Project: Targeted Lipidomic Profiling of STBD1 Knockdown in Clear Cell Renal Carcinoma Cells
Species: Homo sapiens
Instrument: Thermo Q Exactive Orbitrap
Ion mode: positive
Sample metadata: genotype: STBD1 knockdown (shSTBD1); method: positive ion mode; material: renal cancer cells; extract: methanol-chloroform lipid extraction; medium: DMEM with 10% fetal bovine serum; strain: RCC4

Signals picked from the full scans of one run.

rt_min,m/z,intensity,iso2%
2.87,854.6312,2.8e4,-
2.87,422.2669,2.6e4,-
2.87,590.4422,2.5e4,-
2.90,211.1693,2.7e5,-
2.90,226.1801,1.7e5,-
2.90,270.2428,1.3e5,-
2.90,508.3769,7.4e4,-
2.90,229.1799,6.1e4,-
2.90,368.3160,4.1e4,-
2.90,623.4536,4.1e4,-
2.90,386.3262,2.9e4,-
2.90,624.7979,2.7e4,-
2.92,457.4731,1.5e5,-
2.92,210.1853,1.1e5,-
2.92,237.1489,7.2e4,-
2.92,601.4407,5.2e4,-
2.92,334.3083,4.9e4,-
2.92,266.1521,4.5e4,-
2.92,579.4271,4.3e4,-
2.92,208.1697,3.3e4,-
2.92,832.6183,3.2e4,-
2.92,347.3158,3.2e4,-
2.92,356.3889,2.4e4,-
2.95,686.5417,5.0e4,-
2.95,687.8371,2.9e4,-
2.95,658.8206,2.8e4,-
2.97,535.4007,3.6e4,-
2.97,673.4968,2.6e4,-
3.00,356.3525,7.0e4,-
3.00,344.2621,5.0e4,-
3.00,557.4142,4.5e4,-
3.00,642.5157,4.2e4,-
3.00,340.3578,3.2e4,-
3.03,411.3084,2.7e5,-
3.03,351.3737,3.1e4,-
3.03,670.3099,2.9e4,-
3.06,510.3926,2.2e5,5
3.06,653.2834,4.0e4,-
3.06,538.3875,2.4e4,-
3.08,466.3299,4.7e5,-
3.08,810.6055,1.1e5,-
3.08,488.3129,5.3e4,-
3.08,510.2938,3.9e4,-
3.08,598.4896,3.4e4,-
3.08,513.3877,3.2e4,-
3.08,465.3194,3.0e4,-
3.11,209.1537,7.3e4,-
3.11,658.4859,3.0e4,-
3.14,431.3847,2.0e5,-
3.14,294.1675,7.3e4,-
3.14,298.3469,4.9e4,-
3.14,883.6527,3.1e4,-
3.14,898.6037,2.5e4,-
3.14,812.1098,2.4e4,-
3.17,250.1777,6.9e5,-
3.17,244.1907,3.5e5,-
3.17,266.1726,3.3e5,-
3.17,221.1750,3.0e5,-
3.17,362.3029,2.7e5,-
3.17,430.3643,2.2e5,-
3.17,211.1693,1.8e5,-
3.17,271.2267,1.7e5,-
3.17,445.4002,1.3e5,-
3.17,226.1801,1.2e5,-
3.17,287.2217,1.1e5,-
3.17,417.3689,1.0e5,-
3.17,270.2427,9.2e4,-
3.17,236.1619,8.3e4,-
3.17,227.2117,7.6e4,-
3.17,220.1670,7.5e4,-
3.17,222.1828,6.7e4,-
3.17,227.1640,6.5e4,-
3.17,210.1853,6.3e4,-
3.17,245.1747,5.2e4,-
3.17,854.5790,3.9e4,-
3.17,876.5903,3.7e4,-
3.17,229.1799,3.7e4,-
3.17,554.4631,3.0e4,-
3.17,861.6393,2.9e4,-
3.17,677.8337,2.9e4,-
3.17,491.3744,2.7e4,-
3.17,340.3212,2.7e4,-
3.17,956.6991,2.3e4,-
3.19,391.3418,3.8e5,3
3.19,468.3457,1.4e5,6
3.19,237.1488,6.6e4,-
3.19,334.3082,5.5e4,-
3.19,573.5571,5.1e4,-
3.19,425.1979,3.7e4,-
3.19,249.1700,3.3e4,-
3.19,360.3624,3.2e4,-
3.19,208.1697,2.8e4,-
3.19,629.1360,2.7e4,-
3.19,264.1571,2.5e4,-
3.22,429.2980,9.8e4,-
3.22,539.3496,7.6e4,-
3.22,840.6299,5.4e4,-
3.22,565.7624,3.4e4,-
3.22,643.8112,2.6e4,-
3.25,538.4446,8.5e4,-
3.27,832.5650,4.2e4,-
3.27,614.4603,2.6e4,-
3.27,912.6736,2.4e4,-
3.30,529.5311,1.2e5,-
3.30,839.6267,1.1e5,-
3.30,810.5515,4.2e4,-
3.30,663.1588,2.6e4,-
3.30,412.4153,2.4e4,-
3.33,398.4360,1.9e5,5
3.33,439.3400,1.1e5,-
3.33,678.1688,3.0e4,-
3.33,417.3578,2.4e4,-
3.36,565.3656,2.4e5,6
3.36,562.4839,2.8e4,-
3.39,543.3836,5.1e4,-
3.39,581.3396,3.1e4,-
3.44,788.5386,4.8e4,-
3.47,328.3213,1.2e5,-
3.47,340.3942,7.1e4,-
3.47,766.5253,4.8e4,-
3.47,386.3996,2.4e4,-
3.50,457.2873,6.8e4,-
3.50,423.4677,5.8e4,-
3.50,558.4080,4.6e4,-
3.50,648.4836,2.4e4,-
3.53,744.5119,3.7e4,-
3.53,479.2694,2.6e4,-
3.58,585.1101,5.3e4,-
3.61,316.3095,1.2e5,-
3.61,868.6480,9.5e4,-
3.64,722.4993,2.8e4,-
3.64,455.3352,2.5e4,-
3.67,552.4035,4.6e4,-
3.67,411.3088,4.1e4,-
3.67,628.1961,3.4e4,33
3.67,339.2880,3.0e4,-
3.67,682.8407,2.4e4,-
3.73,700.4853,2.8e4,-
3.81,769.5487,2.8e4,-
3.81,585.5940,2.5e4,-
3.84,529.3719,3.0e4,-
3.87,747.5353,3.7e4,-
3.90,427.3399,6.8e4,-
3.90,602.4641,6.5e4,94
3.90,423.3448,3.5e4,-
3.90,266.1727,2.3e4,-
3.92,651.4048,2.7e5,9
3.92,673.3867,1.4e5,-
3.92,897.6688,8.6e4,-
3.92,725.5219,4.5e4,-
3.92,816.5756,3.6e4,-
3.92,310.3106,3.0e4,-
3.92,838.5592,2.8e4,-
3.92,790.5597,2.6e4,-
3.92,695.3686,2.4e4,-
3.98,703.5088,5.4e4,-
3.98,418.8801,2.5e4,-
4.04,681.4956,6.5e4,-
4.04,702.1878,2.7e4,-
4.06,480.4265,2.3e4,-
4.09,558.4376,4.9e5,9
4.09,659.4825,7.8e4,-
4.09,677.4201,6.0e4,-
4.12,747.5926,2.4e5,10
4.12,769.5749,1.1e5,-
4.12,746.5955,5.1e4,-
4.12,256.2271,5.0e4,-
4.12,768.5776,3.5e4,-
4.12,316.8699,3.1e4,-
4.12,481.3310,3.0e4,-
4.12,559.3613,2.6e4,-
4.12,502.3171,2.4e4,-
4.15,381.2976,1.2e5,-
4.15,637.4691,9.6e4,-
4.15,507.3662,6.5e4,-
4.15,443.2682,5.4e4,-
4.15,736.2097,2.4e4,-
4.17,485.5044,4.9e5,6
4.17,786.4797,3.8e5,22
4.17,800.4954,3.0e5,22
4.17,772.4639,1.3e5,21
4.17,758.4501,1.2e5,22
4.17,719.4045,5.3e4,-
4.17,511.2563,2.4e4,-
4.20,500.4676,1.9e5,-
4.20,744.4350,1.8e5,19
4.20,615.4558,8.5e4,-
4.20,336.3259,2.7e4,-
4.23,699.3746,2.7e5,16
4.23,565.3017,2.1e5,9
4.23,757.4279,1.3e5,-
4.23,743.4122,1.2e5,-
4.23,730.4169,7.0e4,-
4.23,431.2278,6.1e4,-
4.25,721.3565,3.3e5,19
4.25,926.6892,1.1e5,-
4.25,441.4781,5.0e4,-
4.25,262.1801,2.5e4,-
4.28,623.8040,1.2e5,-
4.28,593.4426,1.1e5,-
